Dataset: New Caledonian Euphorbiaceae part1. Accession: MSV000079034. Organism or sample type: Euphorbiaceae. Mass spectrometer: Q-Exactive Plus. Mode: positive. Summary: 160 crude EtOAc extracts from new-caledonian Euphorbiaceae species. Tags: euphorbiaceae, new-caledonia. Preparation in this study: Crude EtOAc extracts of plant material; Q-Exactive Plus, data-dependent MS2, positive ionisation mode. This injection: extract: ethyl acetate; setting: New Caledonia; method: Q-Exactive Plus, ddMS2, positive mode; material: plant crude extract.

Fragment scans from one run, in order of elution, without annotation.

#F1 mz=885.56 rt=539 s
475.2135 4
519.2432 4
547.2372 100
548.2402 24
549.2766 4
579.2633 3
607.2585 20
608.2625 6

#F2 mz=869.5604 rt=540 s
63.9836 4
69.0706 4
459.2188 13
460.2250 8
461.2342 4
492.2546 4
519.2405 5
531.2401 4
532.2464 5
533.2565 100
534.2593 26
591.2621 27
592.2689 36
593.2770 62
594.2806 16

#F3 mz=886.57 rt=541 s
64.0856 4
475.2131 22
476.2347 6
502.2386 4
503.2442 5
519.2409 4
520.2387 4
521.2565 12
522.2628 4
531.2406 20
534.2451 3
547.2360 77
548.2428 60
549.2731 100
550.2783 22
591.2622 4
607.2566 25
608.2646 20
609.2728 15
827.5734 4

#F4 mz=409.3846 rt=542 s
55.0551 18
57.0707 25
67.0550 16
69.0707 86
81.0707 100
83.0863 40
93.0705 24
95.0862 91
97.1018 17
107.0864 31
109.1018 68
119.0861 23
121.1016 51
123.1174 50
133.1015 22
135.1172 43
137.1330 33
138.0918 35
147.1173 25
149.1329 31
159.1173 23
161.1331 31
163.1484 27
173.1331 29
175.1486 22
187.1491 22
189.1647 20
229.1954 22

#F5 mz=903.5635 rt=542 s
492.2602 4
494.2686 14
503.2449 32
504.2491 9
507.2399 12
508.2433 5
521.2551 22
522.2592 6
524.2430 3
537.2500 4
538.2565 4
546.2242 3
547.2331 4
565.2449 32
566.2482 9
579.2604 4
580.2682 8
581.2762 100
582.2793 25
607.2552 5
625.2655 6

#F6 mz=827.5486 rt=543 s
63.9976 5
69.0706 3
461.1970 6
475.2123 16
476.2182 8
493.2625 5
503.2468 5
521.2560 50
522.2590 11
531.2389 3
547.2338 4
548.2428 34
549.2505 100
550.2543 24

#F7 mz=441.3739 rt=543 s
55.0551 27
57.0706 7
69.0706 41
81.0706 41
83.0861 28
93.0706 30
95.0862 99
97.1016 45
105.0702 7
107.0861 60
109.1016 100
111.1173 14
119.0857 24
121.1016 71
123.1171 41
133.1016 34
135.1174 50
137.1326 32
145.1012 14
147.1173 29
149.1328 37
161.1329 26
163.1486 15
175.1485 20
177.1644 8
189.1643 19
205.1958 19
217.1956 11

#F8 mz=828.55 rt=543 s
69.0705 4
447.2198 3
448.2231 3
461.1906 5
475.2113 14
476.2155 9
493.2607 7
494.2645 4
503.2443 7
504.2477 4
520.2456 4
521.2552 49
522.2584 26
523.2621 3
531.2385 3
548.2421 29
549.2495 100
550.2532 52
551.2563 7

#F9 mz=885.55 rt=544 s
446.2461 3
475.2094 8
501.2277 5
502.2367 8
503.2440 5
519.2416 4
534.2288 5
547.2344 100
548.2484 54
549.2739 61
606.2504 9
607.2556 44
608.2630 12
827.5672 5

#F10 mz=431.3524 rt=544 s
55.0548 7
57.0706 35
69.0705 13
71.0861 28
81.0703 11
83.0860 13
85.1016 16
95.0859 13
97.1016 8
109.1014 7
137.0597 7
151.0752 32
164.0831 6
165.0545 13
165.0910 37
166.0941 8
167.0701 100
168.0734 7
177.0911 10
179.0705 8
179.1063 6
189.0905 10
191.1066 5
193.0860 15
203.1060 6
207.1017 13
221.1173 7
311.2943 6

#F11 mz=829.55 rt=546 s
69.0705 6
83.0861 3
448.2234 5
462.1974 5
475.2111 9
476.2149 15
477.2189 5
493.2631 4
494.2629 8
503.2449 4
504.2480 7
521.2544 28
522.2582 51
523.2615 14
548.2415 16
549.2482 75
550.2527 100
551.2560 31
552.2570 3

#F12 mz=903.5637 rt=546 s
492.2601 4
494.2690 14
495.2727 3
503.2445 32
504.2471 9
507.2398 12
508.2440 5
521.2554 23
522.2581 6
524.2426 4
538.2568 5
547.2314 3
565.2447 33
566.2480 10
579.2612 4
580.2672 9
581.2762 100
582.2794 27
607.2563 7
625.2652 7
